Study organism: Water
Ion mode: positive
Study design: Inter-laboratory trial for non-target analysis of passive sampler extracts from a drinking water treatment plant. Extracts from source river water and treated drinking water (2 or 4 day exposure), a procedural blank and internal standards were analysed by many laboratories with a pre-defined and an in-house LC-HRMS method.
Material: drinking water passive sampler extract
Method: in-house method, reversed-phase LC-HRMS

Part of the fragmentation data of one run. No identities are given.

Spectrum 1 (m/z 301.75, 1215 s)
105.0675=0.66
107.0845=0.52
119.0834=0.67
123.0781=0.70
131.0835=0.57
133.1004=0.62
143.0814=0.69
145.1003=0.72
155.0831=0.52
157.0967=0.56
157.1002=0.64
159.1126=0.58
161.0915=0.51
169.0982=0.51
171.1123=0.54
171.1178=0.52
173.0940=0.58
185.1303=0.48
187.1088=0.47
199.1133=0.50
239.1429=0.48
276.1359=1.00

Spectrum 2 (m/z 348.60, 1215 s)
107.0845=0.73
109.0650=0.64
119.0834=0.60
133.1004=0.89
135.0788=0.76
143.0831=0.63
145.1003=1.00
147.0788=0.62
157.0985=0.64
157.1020=0.70
159.0807=0.60
159.1161=0.64
161.0897=0.62
161.0933=0.66
171.1123=0.61
171.1178=0.61
173.0922=0.60
185.0940=0.64
187.1107=0.66
187.1145=0.63
211.1093=0.62
213.1274=0.59

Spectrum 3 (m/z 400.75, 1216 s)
109.0621=0.86
109.0665=0.72
119.0818=0.73
119.0849=0.95
123.0796=0.78
135.0772=1.00
145.1003=0.70
147.0788=0.70
149.0947=0.69
161.0950=0.76
185.0940=0.82
199.1093=0.71
203.1030=0.73
373.1640=0.86
373.1694=0.71
373.1802=0.81
373.1911=0.68
375.1790=0.81
375.1871=0.71
379.1870=0.70
383.1860=0.69
385.1590=0.78

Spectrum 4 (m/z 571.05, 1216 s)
179.1133=0.06
205.1308=0.04
231.1456=0.05
305.1762=0.05
485.3175=0.06
497.2257=0.11
498.2248=0.04
513.1985=0.04
515.2040=0.06
515.2423=1.00
516.2466=0.36
516.2785=0.05
517.2455=0.09
521.2924=0.11
522.2865=0.06
523.2848=0.04
529.2429=0.04
531.2116=0.04
541.2145=0.04
543.2381=0.04
557.2601=0.04
569.2112=0.04

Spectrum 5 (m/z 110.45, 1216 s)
51.0214=0.08
53.0375=0.06
55.0531=0.07
55.9337=0.99
56.9409=0.16
57.9346=0.35
58.0640=1.00
59.0718=0.27
59.9294=0.14
62.9276=0.21
65.0364=0.14
68.0215=0.07
71.9271=0.08
72.9367=0.40
77.0368=0.17
77.0393=0.17
79.0535=0.08
81.9365=0.82
91.0520=0.16
103.9981=0.08
104.0010=0.06
105.0675=0.07

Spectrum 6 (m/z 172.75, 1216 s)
57.0691=0.03
68.0238=0.09
77.0381=0.03
79.0048=0.09
91.0520=0.06
103.9996=0.15
105.0689=0.06
105.9948=0.03
105.9977=0.03
110.0437=0.07
115.0536=0.05
117.0682=0.03
119.0834=0.04
128.0601=0.04
128.0632=0.03
129.0677=0.03
131.0819=0.02
141.0683=0.03
146.0217=1.00
147.0226=0.03
148.0184=0.13
165.9782=0.04

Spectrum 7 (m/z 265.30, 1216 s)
105.0704=0.65
107.0831=0.47
117.0682=0.40
119.0849=0.68
131.0835=0.72
133.0988=0.44
142.0756=0.44
143.0814=0.54
145.1003=0.61
155.0814=0.49
155.0849=0.57
156.0901=0.42
157.0985=0.90
159.1144=0.52
165.0661=0.50
169.0982=0.53
171.1105=0.60
171.1142=0.59
183.1148=0.43
187.1126=0.41
211.0706=0.93
211.0747=1.00

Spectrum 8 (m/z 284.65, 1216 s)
105.0660=0.88
107.0831=0.63
119.0834=1.00
121.0617=0.60
131.0851=0.62
132.0626=0.59
132.0658=0.58
133.1004=0.59
135.0772=0.88
143.0848=0.81
145.0952=0.70
145.0986=0.75
157.0967=0.84
157.1002=0.87
159.1126=0.56
159.1161=0.65
160.0597=0.66
161.0933=0.78
169.1000=0.60
171.1123=0.72
187.1107=0.59
201.0892=0.62

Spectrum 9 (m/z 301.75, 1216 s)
105.0660=0.41
107.0845=0.43
119.0864=0.46
121.1003=0.34
131.0819=0.33
133.0988=0.39
135.0788=0.31
143.0814=0.40
145.0986=0.44
149.0587=0.31
159.1126=0.36
159.1161=0.35
161.0933=0.42
161.0968=0.33
169.0982=0.37
171.1142=0.34
183.1110=0.33
183.1148=0.31
185.0921=0.37
195.1141=0.33
276.1336=1.00
276.1382=0.67

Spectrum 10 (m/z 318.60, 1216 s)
95.0851=0.55
105.0675=0.65
105.0704=0.52
107.0831=0.70
119.0864=0.65
123.0796=0.48
133.0988=0.63
135.0805=0.55
143.0831=0.48
145.0986=0.64
155.0849=0.51
157.0967=0.53
157.1002=0.53
161.0950=0.66
171.1142=0.55
173.0940=1.00
189.0900=0.50
197.1313=0.53
199.1093=0.48
211.1093=0.65
213.1213=0.49
315.1598=0.49

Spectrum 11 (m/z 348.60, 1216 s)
105.0689=0.71
107.0845=0.75
109.0621=0.83
119.0818=0.95
121.0632=0.70
121.1003=0.75
123.0781=0.72
133.0988=0.77
135.0772=0.71
143.0848=0.68
145.0969=1.00
147.0788=0.80
157.0985=0.92
159.1161=0.79
161.0933=0.81
171.1197=0.70
183.1129=0.76
197.1293=0.70
199.1093=0.87
201.1251=0.70
225.1236=0.73
331.1539=0.73

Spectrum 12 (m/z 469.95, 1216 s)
123.0781=0.73
435.1653=0.83
435.1975=0.79
435.2122=0.77
437.1884=0.74
439.2044=0.90
441.1867=0.92
441.1985=0.83
441.2221=0.84
443.2001=0.90
443.2060=0.97
445.1796=0.82
447.1605=0.73
453.2192=0.73
455.1999=0.81
455.2358=0.91
457.1789=0.76
457.2150=1.00
459.1983=0.87
459.2044=0.74
461.2072=0.84
461.2222=0.73

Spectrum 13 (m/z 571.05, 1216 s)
179.1133=0.07
205.1308=0.04
231.1499=0.04
485.3082=0.07
497.2382=0.10
498.2373=0.04
513.2398=0.03
515.2423=1.00
516.2466=0.33
517.1689=0.03
517.2455=0.08
521.2539=0.03
521.2828=0.12
522.2929=0.05
523.2687=0.04
523.2880=0.05
527.2263=0.04
529.2138=0.03
531.2245=0.04
533.2326=0.03
543.2512=0.04
561.2408=0.03

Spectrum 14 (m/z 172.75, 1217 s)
57.0702=0.04
68.0226=0.12
77.0381=0.05
79.0048=0.11
91.0534=0.15
103.9996=0.14
105.0675=0.09
110.0437=0.07
110.0466=0.07
115.0521=0.10
117.0667=0.06
119.0834=0.07
128.0601=0.08
129.0661=0.05
129.0709=0.04
131.0851=0.03
141.0683=0.04
142.0756=0.04
146.0217=1.00
148.0167=0.13
148.0201=0.13
165.9746=0.06

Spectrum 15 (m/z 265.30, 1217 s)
105.0675=0.78
107.0845=0.47
119.0834=0.86
128.0601=0.50
131.0819=0.49
131.0851=0.54
135.0772=0.50
143.0831=0.68
143.0864=0.61
145.0969=0.74
155.0849=0.54
157.0985=0.75
157.1037=0.63
159.1144=0.58
161.0968=0.58
165.0679=0.53
169.0964=0.50
169.1000=0.53
171.1142=0.50
173.0959=0.64
211.0726=0.93
211.0767=1.00

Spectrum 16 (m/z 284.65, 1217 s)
105.0675=0.77
107.0831=0.58
119.0818=0.79
119.0849=0.79
123.0781=0.71
131.0835=0.91
132.0658=0.59
133.0972=0.63
133.1004=0.64
143.0814=0.68
143.0848=0.67
145.0986=1.00
145.1037=0.52
157.0985=0.89
159.1144=0.86
169.0982=0.58
171.1142=0.64
173.0940=0.64
175.1076=0.57
185.1303=0.52
195.1141=0.53
201.1251=0.71

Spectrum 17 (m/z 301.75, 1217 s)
105.0675=0.66
107.0845=0.49
119.0834=0.75
121.0617=0.49
121.1003=0.49
133.0972=0.64
133.1004=0.56
143.0831=0.55
145.0969=0.61
157.0967=0.55
157.1002=0.57
159.1161=0.61
171.1123=0.66
171.1160=0.62
173.0922=0.50
183.1129=0.49
197.1293=0.70
199.1113=0.55
239.1364=0.50
276.1289=0.69
276.1359=1.00
276.1406=0.75

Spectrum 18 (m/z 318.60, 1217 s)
105.0675=0.70
107.0831=0.66
119.0834=1.00
123.0781=0.62
131.0835=0.73
133.1004=0.61
143.0814=0.61
145.0986=0.80
149.0947=0.63
157.0985=0.84
159.0790=0.64
169.0982=0.59
171.1142=0.79
173.0940=0.65
175.1113=0.65
183.1148=0.58
187.1068=0.75
195.1121=0.63
199.1093=0.61
255.1373=0.59
299.1607=0.59
315.1523=0.59

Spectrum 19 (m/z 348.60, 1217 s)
107.0816=0.62
107.0860=0.62
109.0635=0.62
119.0834=0.75
121.1003=0.68
133.0972=0.71
133.1004=0.66
143.0831=0.66
145.0986=1.00
157.0967=0.79
157.1002=0.78
159.0790=0.62
161.0950=0.65
169.1000=0.61
171.1123=0.64
171.1160=0.70
173.0940=0.66
187.1126=0.70
237.1260=0.64
329.1744=0.60
331.1564=0.63
345.1715=0.67

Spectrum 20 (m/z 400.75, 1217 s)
109.0635=0.86
119.0834=0.77
123.0796=0.65
133.0972=0.70
135.0772=1.00
135.0805=0.73
145.1003=0.87
149.0930=0.68
157.0967=0.72
157.1002=0.67
161.0915=0.81
173.0922=0.66
175.1113=0.72
179.1151=0.85
189.0881=0.73
205.1308=0.66
289.1828=0.64
289.1899=0.82
373.1640=0.76
375.1735=0.79
375.1817=0.72
377.1721=0.69

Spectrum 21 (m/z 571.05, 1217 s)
179.1170=0.10
205.1288=0.06
231.1456=0.06
231.1499=0.05
485.3113=0.07
497.2225=0.08
497.2319=0.11
515.2072=0.06
515.2168=0.17
515.2232=0.19
515.2391=1.00
516.2211=0.06
516.2434=0.32
516.2593=0.14
516.2657=0.07
517.2359=0.05
517.2487=0.07
521.2764=0.13
521.2828=0.20
521.3020=0.09
522.2897=0.06
523.2848=0.08

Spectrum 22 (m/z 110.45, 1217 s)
51.0224=0.12
53.0375=0.07
55.0520=0.06
55.9337=1.00
56.9419=0.15
57.9335=0.28
58.0640=0.86
59.0718=0.29
59.9283=0.13
62.9287=0.16
65.0376=0.10
67.0524=0.06
71.9294=0.06
72.9367=0.29
77.0368=0.21
77.0393=0.19
79.0522=0.09
80.0477=0.05
81.9365=0.71
91.0520=0.18
103.0511=0.06
105.0689=0.09

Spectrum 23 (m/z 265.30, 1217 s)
91.0534=0.59
105.0689=0.91
107.0845=0.57
117.0682=0.56
119.0849=0.83
129.0661=0.64
131.0835=0.79
133.1004=0.58
141.0683=0.69
143.0831=0.92
143.0864=0.72
145.0986=0.83
155.0831=0.83
157.0967=0.91
157.1002=0.84
159.1144=0.65
161.0950=0.61
165.0697=0.63
171.1142=0.57
173.0940=0.62
211.0706=1.00
211.0767=0.81

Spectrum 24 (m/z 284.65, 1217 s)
105.0675=1.00
105.0704=0.69
107.0845=0.77
109.0635=0.65
119.0834=0.92
131.0819=0.65
132.0642=0.77
133.0972=0.61
143.0814=0.67
143.0864=0.74
145.0986=0.84
147.0805=0.73
157.0985=0.75
159.1126=0.66
160.0579=0.71
169.1037=0.60
171.1105=0.71
171.1142=0.85
171.1178=0.77
173.0940=0.62
185.1265=0.61
187.1107=0.64

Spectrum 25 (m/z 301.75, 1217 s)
105.0660=0.57
105.0689=0.81
107.0831=0.56
119.0849=0.82
123.0781=0.59
131.0819=0.87
131.0851=0.75
133.0956=0.56
143.0848=0.84
145.0986=0.94
157.0967=0.85
161.0933=0.69
169.0982=0.64
171.1160=0.74
173.0940=0.61
189.0900=0.72
195.1121=0.58
197.0918=0.65
197.1273=0.55
211.1114=0.61
276.1312=0.57
276.1382=1.00

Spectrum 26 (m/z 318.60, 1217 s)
105.0660=0.67
105.0689=0.75
119.0834=1.00
123.0781=0.66
131.0835=0.74
135.0772=0.82
135.0805=0.65
143.0831=0.93
143.0881=0.76
145.1003=0.96
155.0849=0.66
157.1002=0.97
159.1144=0.75
169.1000=0.67
171.1123=0.67
173.0977=0.71
175.1095=0.68
185.0940=0.62
187.1107=0.65
209.1293=0.67
211.1114=0.66
315.1573=0.78

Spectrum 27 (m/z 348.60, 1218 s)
58.0640=1.00
81.0683=0.34
105.0675=0.33
105.0704=0.35
107.0831=0.42
119.0834=0.47
123.0765=0.36
123.0796=0.33
123.1139=0.53
135.0788=0.35
145.0969=0.42
145.1003=0.37
149.0930=0.35
157.0985=0.39
159.1126=0.37
161.0915=0.33
161.0950=0.45
173.0940=0.37
199.1093=0.38
203.1030=0.35
269.1539=0.35
343.1557=0.34

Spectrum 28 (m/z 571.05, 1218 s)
179.1151=0.15
231.1456=0.10
485.3020=0.10
485.3082=0.12
497.2351=0.11
515.2327=0.72
515.2455=1.00
516.2242=0.09
516.2338=0.23
516.2434=0.33
516.2498=0.33
516.2593=0.14
516.2657=0.15
521.2795=0.28
521.2859=0.32
522.2865=0.10
522.3026=0.11
523.2720=0.11
523.2816=0.12
523.2944=0.10
543.2610=0.10
543.2675=0.12

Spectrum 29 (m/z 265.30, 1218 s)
105.0690=0.68
107.0845=0.44
119.0818=1.00
119.0864=0.50
128.0601=0.54
129.0693=0.45
131.0836=0.56
133.1004=0.46
135.0805=0.42
143.0798=0.43
143.0831=0.74
143.0865=0.47
145.1003=0.69
155.0832=0.56
157.0967=0.53
157.1003=0.67
157.1038=0.43
159.1127=0.48
169.0983=0.44
171.1142=0.60
187.1107=0.42
211.0727=0.42

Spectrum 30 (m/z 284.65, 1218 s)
105.0661=0.66
105.0690=0.55
107.0816=0.61
119.0818=0.85
129.0677=0.52
131.0803=0.50
131.0836=0.59
131.0868=0.55
133.0988=0.56
135.0789=0.50
143.0814=0.63
143.0848=0.57
145.0986=1.00
145.1020=0.64
157.0985=0.67
161.0951=0.61
169.0983=0.55
171.1124=0.55
173.0959=0.66
183.1168=0.67
185.1322=0.51
195.1181=0.50

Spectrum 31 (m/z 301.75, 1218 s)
105.0675=0.94
107.0845=0.78
119.0849=1.00
131.0820=0.97
133.0972=0.67
143.0831=0.89
143.0882=0.73
145.0969=0.74
145.1020=0.67
157.0967=0.92
157.1038=0.79
159.1162=0.94
161.0951=0.67
169.1019=0.85
171.1124=0.71
171.1160=0.74
173.0922=0.83
195.1102=0.69
195.1161=0.76
197.1274=0.75
276.1336=0.69
276.1383=0.65

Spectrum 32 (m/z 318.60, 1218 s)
105.0690=0.84
107.0845=1.00
119.0834=0.82
121.0972=0.64
131.0820=0.64
135.0756=0.63
143.0831=0.65
145.1003=0.81
157.0967=0.81
159.1144=0.64
161.0969=0.64
169.1001=0.65
173.0941=0.82
183.1168=0.70
195.1161=0.71
197.1293=0.67
199.1093=0.73
215.1078=0.64
225.1258=0.64
227.1461=0.64
257.1506=0.69
315.1598=0.74

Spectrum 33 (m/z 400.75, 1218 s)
107.0845=0.62
119.0834=0.89
135.0772=0.88
145.1003=0.58
152.1063=0.66
159.1144=0.60
161.0915=0.85
173.0959=0.64
175.1076=0.60
177.0880=0.70
179.1077=0.64
179.1152=0.95
191.1070=0.64
199.1133=0.68
205.1288=0.86
205.1348=0.64
289.1876=0.92
289.1924=0.88
374.2333=0.80
374.2388=1.00
374.2442=0.73
377.1722=0.65

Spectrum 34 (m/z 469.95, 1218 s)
149.0947=0.64
435.2094=0.73
439.2133=0.65
440.2113=0.76
441.1898=0.88
441.1986=0.75
441.2163=0.68
443.1766=0.64
443.2061=1.00
445.1826=0.80
445.2182=0.81
447.2081=0.87
451.2071=0.67
453.1954=0.68
453.2133=0.78
453.2223=0.82
455.2090=0.64
455.2270=0.68
457.1790=0.74
457.1971=0.65
457.2211=0.95
463.1842=0.77

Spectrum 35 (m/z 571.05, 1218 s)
179.1171=0.30
205.1328=0.16
231.1499=0.15
485.3145=0.21
497.2352=0.18
513.2368=0.14
515.2456=1.00
516.2467=0.43
517.2393=0.14
517.2552=0.13
521.2925=0.70
522.2899=0.21
523.2881=0.33
524.2809=0.13
525.1975=0.14
527.2231=0.14
531.2182=0.14
541.2048=0.15
543.2284=0.18
543.2611=0.20
545.2721=0.15
557.1741=0.13

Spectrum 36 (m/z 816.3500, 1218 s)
596.3633=0.32
596.3736=1.00
596.3804=0.68
596.3942=0.38
641.2283=0.34
646.3755=0.53
654.3344=0.81
654.3523=0.39
656.3182=0.35
656.3397=0.40
675.2887=0.34
681.2704=0.42
707.4384=0.51
707.4496=0.41
743.4102=0.49
743.4178=0.50
743.4255=0.54
743.4446=0.31
744.4210=0.33
745.4058=0.35
745.4173=0.41
765.3887=0.33

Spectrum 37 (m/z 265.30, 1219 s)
105.0675=1.00
105.0704=0.67
107.0845=0.66
119.0818=0.97
119.0864=0.57
129.0693=0.75
131.0836=0.87
133.1004=0.60
135.0789=0.60
143.0831=1.00
145.0986=0.76
155.0832=0.63
157.0985=0.97
157.1020=0.69
159.0790=0.68
159.1144=0.80
169.0983=0.64
171.1142=0.70
171.1179=0.56
173.0941=0.76
185.0921=0.57
187.1088=0.59

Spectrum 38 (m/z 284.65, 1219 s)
105.0690=1.00
107.0845=0.80
119.0849=0.89
123.0812=0.60
131.0852=0.63
133.0988=0.79
135.0756=0.58
135.0789=0.90
143.0798=0.53
143.0848=0.79
145.0969=0.83
145.1020=0.65
147.1146=0.60
155.0832=0.54
157.0985=0.88
159.0790=0.80
159.1162=0.62
169.0983=0.69
171.1142=0.57
173.0959=0.61
195.1161=0.54
215.1016=0.56

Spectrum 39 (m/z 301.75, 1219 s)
105.0675=0.89
107.0831=0.60
109.0621=0.85
119.0818=0.75
119.0849=0.76
129.0677=0.58
133.0988=0.65
133.1037=0.56
135.0772=0.59
143.0848=0.68
145.0986=0.89
157.0985=1.00
159.1144=0.61
161.0933=0.65
169.1001=0.57
173.0959=0.62
175.1095=0.66
183.1130=0.97
185.0940=0.59
195.1161=0.55
299.1559=0.60
299.1632=0.64

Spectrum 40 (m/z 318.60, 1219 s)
105.0704=0.79
119.0834=1.00
119.0864=0.67
131.0803=0.63
133.0988=0.84
135.0772=0.95
135.0805=0.66
143.0831=0.78
145.0986=0.81
145.1037=0.64
157.0967=0.70
159.0772=0.63
159.1144=0.84
169.0983=0.68
171.1160=0.70
173.0922=0.66
173.0959=0.70
183.1168=0.82
197.0958=0.75
213.1254=0.65
225.1237=0.76
239.1061=0.64

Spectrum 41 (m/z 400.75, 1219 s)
119.0849=0.51
121.0988=0.46
135.0756=0.59
135.0789=0.68
135.0821=0.47
149.0930=0.56
152.1045=0.57
157.0985=0.48
161.0915=0.56
171.1160=0.48
179.1152=0.69
179.1189=0.54
183.1168=0.50
204.1367=0.49
205.1288=0.48
205.1328=0.54
213.1234=0.51
289.1876=1.00
289.1924=0.71
327.1552=0.50
374.2361=0.70
374.2442=0.72

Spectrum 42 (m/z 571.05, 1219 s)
179.1152=0.45
205.1308=0.26
231.1456=0.26
485.3176=0.28
513.2177=0.21
515.2042=0.21
515.2424=0.98
516.2467=0.38
517.2393=0.23
521.2444=0.18
521.2925=1.00
522.2899=0.33
523.2849=0.39
525.2554=0.18
527.2103=0.19
529.2333=0.26
531.1761=0.20
533.2198=0.18
543.2186=0.23
543.2579=0.26
547.2441=0.22
559.2173=0.20

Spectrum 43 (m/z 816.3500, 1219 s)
596.3770=1.00
596.3976=0.43
597.3992=0.33
647.2432=0.34
654.3235=0.84
654.3307=0.63
654.3380=0.78
654.3451=0.80
654.3559=0.55
654.3702=0.46
655.2396=0.35
655.2863=0.34
655.3295=0.36
655.3367=0.34
655.3510=0.36
656.3289=0.35
656.3397=0.46
656.3469=0.33
659.2707=0.37
672.3187=0.35
743.4216=0.40
743.4293=0.40

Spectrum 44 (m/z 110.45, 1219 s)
51.0214=0.13
53.0375=0.09
55.0531=0.09
55.9336=0.99
56.9408=0.17
56.9430=0.10
57.9346=0.41
58.0640=1.00
59.0717=0.36
59.9294=0.13
62.9287=0.16
65.0375=0.13
67.0523=0.07
71.9282=0.09
72.9355=0.45
77.0368=0.25
79.0534=0.11
80.0489=0.08
81.9365=0.86
91.0520=0.25
105.0675=0.09
105.0703=0.08

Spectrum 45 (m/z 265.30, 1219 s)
105.0689=0.83
107.0830=0.53
119.0833=0.96
119.0879=0.58
128.0632=0.46
129.0677=0.63
131.0803=0.51
131.0835=0.74
131.0867=0.54
133.0988=0.54
143.0831=0.84
145.0969=0.73
145.1019=0.67
155.0831=0.58
157.0967=0.71
157.1002=1.00
159.1143=0.64
171.1123=0.68
171.1160=0.64
173.0940=0.57
185.1322=0.49
213.1233=0.53

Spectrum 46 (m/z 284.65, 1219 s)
105.0689=0.74
107.0830=0.59
117.0666=0.54
119.0833=1.00
131.0835=0.73
132.0642=0.52
133.0988=0.61
133.1020=0.65
142.0772=0.52
143.0814=0.72
143.0847=0.68
145.1002=0.74
157.0984=0.93
159.1161=0.61
160.0543=0.67
161.0950=0.55
169.1000=0.62
171.1123=0.72
173.0940=0.64
173.0977=0.55
175.1094=0.53
189.0900=0.54

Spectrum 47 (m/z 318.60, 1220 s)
105.0675=0.87
107.0816=0.63
107.0845=0.71
119.0818=0.85
119.0864=0.69
121.0647=0.62
131.0835=0.88
131.0867=0.65
135.0804=0.71
143.0814=0.73
145.0985=0.64
145.1019=0.73
147.0788=0.80
157.0967=0.65
157.1002=0.67
171.1123=0.94
183.1148=0.88
195.1140=0.84
197.0957=0.63
199.1092=1.00
241.1531=0.62
313.1765=0.70

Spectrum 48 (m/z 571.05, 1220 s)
179.1170=0.50
205.1307=0.34
231.1519=0.24
485.3112=0.27
513.2111=0.27
513.2460=0.26
515.2326=0.56
516.2465=0.28
517.2581=0.31
519.2493=0.30
521.2858=1.00
522.2896=0.31
523.2911=0.36
527.1939=0.26
527.2455=0.29
537.1981=0.22
541.2405=0.25
543.2576=0.27
545.1965=0.22
545.2719=0.25

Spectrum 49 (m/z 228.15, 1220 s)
79.0534=0.45
91.0520=0.70
91.0547=0.66
93.0657=0.39
93.0698=0.49
98.0594=0.39
105.0675=1.00
115.0521=0.57
117.0666=0.79
117.0697=0.86
119.0833=0.97
128.0600=0.56
129.0677=0.59
131.0835=0.72
133.0988=0.48
133.1020=0.43
141.0683=0.40
142.0756=0.44
143.0831=0.65
145.0985=0.87
157.0984=0.48
159.1161=0.40

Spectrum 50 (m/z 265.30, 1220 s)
105.0689=0.85
105.0718=0.70
107.0816=0.50
107.0845=0.67
119.0833=0.82
129.0661=0.57
129.0692=0.54
131.0819=0.80
133.1004=0.76
143.0831=0.70
143.0864=0.81
145.0985=0.87
155.0831=0.62
157.0984=1.00
159.0789=0.50
159.1161=0.61
161.0950=0.54
169.1018=0.49
171.1160=0.62
173.0940=0.54
183.1167=0.57
187.1106=0.78

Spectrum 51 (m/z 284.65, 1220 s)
105.0689=1.00
107.0830=0.49
107.0860=0.57
117.0666=0.48
119.0833=0.87
123.0780=0.48
131.0835=0.68
131.0867=0.67
132.0626=0.48
133.1004=0.54
135.0788=0.57
143.0831=0.65
145.0969=0.48
145.1002=0.77
157.0967=0.50
157.1019=0.62
159.0789=0.49
159.1143=0.57
161.0932=0.52
171.1141=0.50
173.0958=0.58
199.1092=0.50

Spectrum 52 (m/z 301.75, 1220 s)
105.0660=0.64
105.0689=1.00
107.0816=0.65
107.0860=0.70
119.0818=0.79
119.0864=0.88
123.0796=0.72
131.0835=0.68
135.0788=0.70
143.0814=0.67
143.0847=0.92
145.1002=0.72
147.0771=0.61
157.0984=0.86
171.1160=0.68
183.1110=0.63
183.1148=0.61
185.0920=0.70
189.0919=0.70
195.1101=0.68
199.1073=0.67
297.1462=0.74

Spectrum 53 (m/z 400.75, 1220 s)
119.0818=0.90
119.0849=0.95
123.0780=0.80
135.0804=1.00
145.0985=0.80
149.0947=0.66
159.1143=0.80
161.0950=0.65
179.1132=0.66
179.1170=0.62
187.1106=0.76
225.1214=0.64
289.1851=0.63
289.1898=0.64
289.1946=0.64
373.1666=0.63
374.2467=0.64
375.1762=0.67
387.1700=0.66
387.1811=0.88
387.2143=0.63
391.1748=0.64

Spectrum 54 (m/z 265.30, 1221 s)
91.0520=0.51
105.0689=0.91
119.0833=1.00
129.0676=0.64
131.0835=0.77
133.1019=0.68
135.0771=0.57
142.0755=0.53
143.0830=0.93
143.0864=0.73
145.0985=0.81
145.1036=0.64
155.0831=0.49
157.0984=0.83
157.1019=0.82
159.0771=0.61
159.1161=0.62
161.0950=0.58
169.0981=0.74
171.1141=0.75
171.1177=0.75
183.1166=0.62

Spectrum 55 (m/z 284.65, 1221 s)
105.0660=0.68
105.0703=0.70
107.0845=0.78
119.0833=0.92
119.0879=0.60
131.0835=0.78
132.0658=0.59
133.0971=0.72
133.1003=0.64
143.0830=0.76
145.0968=0.82
147.0770=0.58
157.0984=1.00
159.1143=0.85
171.1141=0.81
173.0939=0.96
183.1147=0.66
185.1302=0.64
187.1106=0.70
193.0974=0.64
197.1292=0.69
231.1326=0.68

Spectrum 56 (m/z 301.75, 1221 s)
105.0689=0.75
107.0830=0.73
119.0833=0.79
123.0780=0.60
131.0851=0.65
133.0987=0.70
135.0755=0.57
143.0813=0.84
143.0864=0.75
145.0985=0.72
147.0770=0.57
157.0984=1.00
159.1161=0.65
169.0981=0.71
171.1141=0.78
173.0921=0.64
173.1309=0.66
175.1112=0.80
187.1087=0.60
207.1160=0.58
211.1092=0.61
225.1319=0.64

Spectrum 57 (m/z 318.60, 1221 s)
105.0689=0.64
107.0830=0.63
107.0859=0.73
119.0817=0.82
119.0848=0.90
131.0835=0.79
143.0847=0.64
145.0968=0.71
145.1002=0.77
147.0787=0.83
157.0984=1.00
159.1161=0.69
161.0950=0.69
169.0981=0.84
171.1141=0.75
173.0976=0.68
183.1147=0.65
187.1067=0.69
187.1106=0.76
197.1311=0.67
213.1294=0.73
225.1256=0.64

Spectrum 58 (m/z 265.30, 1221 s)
105.0674=0.85
117.0711=0.48
119.0833=0.98
119.0863=0.74
129.0692=0.48
131.0818=0.66
133.1003=0.60
143.0830=0.76
143.0864=0.82
145.0951=0.49
145.0985=0.93
147.0787=0.50
155.0831=0.60
157.0984=1.00
159.1143=0.66
161.0932=0.65
169.0981=0.53
171.1141=0.78
173.0958=0.62
187.1106=0.51
199.1092=0.50
201.1250=0.50

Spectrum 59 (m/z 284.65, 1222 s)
105.0689=0.79
107.0830=0.57
119.0848=0.82
129.0676=0.55
131.0835=0.85
132.0609=0.55
133.0971=0.54
133.1003=0.62
135.0788=0.62
143.0813=0.71
145.1002=0.82
157.0984=1.00
157.1019=0.68
159.1143=0.65
159.1178=0.61
169.1018=0.54
171.1122=0.68
171.1159=0.71
173.0921=0.77
189.0880=0.79
199.1131=0.53
231.1391=0.61

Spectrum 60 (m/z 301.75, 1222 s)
105.0674=0.76
105.0717=0.58
107.0845=0.63
119.0833=0.93
129.0692=0.58
131.0851=0.87
135.0771=0.63
135.0820=0.58
143.0813=0.68
143.0864=0.59
145.0985=0.95
157.0984=1.00
159.0789=0.65
159.1143=0.65
161.0914=0.58
171.1159=0.72
173.0939=0.62
173.1309=0.58
183.1166=0.70
185.0920=0.56
195.1159=0.62
211.1092=0.61

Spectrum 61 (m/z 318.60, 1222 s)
105.0689=0.49
107.0845=0.52
109.0635=0.74
109.0987=0.51
119.0833=0.55
123.0796=0.57
131.0818=0.65
133.1003=0.55
135.0804=0.67
145.1019=0.54
157.1001=1.00
159.1143=0.65
161.0950=0.63
169.0981=0.52
171.1122=0.60
171.1159=0.69
173.0939=0.55
173.0976=0.49
183.1147=0.59
197.1311=0.63
211.1092=0.50
315.1596=0.57

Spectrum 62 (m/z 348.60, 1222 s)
58.0650=1.00
81.0683=0.41
107.0845=0.45
109.0635=0.36
119.0802=0.42
119.0833=0.50
121.1002=0.40
123.1138=0.48
135.0771=0.37
145.0985=0.48
147.1145=0.38
157.0984=0.49
157.1019=0.51
159.0789=0.38
159.1178=0.42
161.0932=0.37
171.1122=0.38
173.0939=0.47
187.1087=0.40
187.1125=0.42
329.1665=0.38
329.1716=0.38

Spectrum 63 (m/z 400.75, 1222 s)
105.0674=0.74
119.0833=0.95
121.1002=0.81
123.0796=0.78
133.1003=0.73
135.0771=0.93
145.0985=0.76
149.0929=0.76
151.0742=0.82
157.0984=0.75
161.0932=1.00
173.0958=0.77
175.0741=0.73
185.0920=0.78
187.1106=0.85
189.0880=0.81
373.1638=0.71
375.1733=0.83
383.1886=0.73
385.1698=0.85
385.2001=0.89
387.1754=0.82
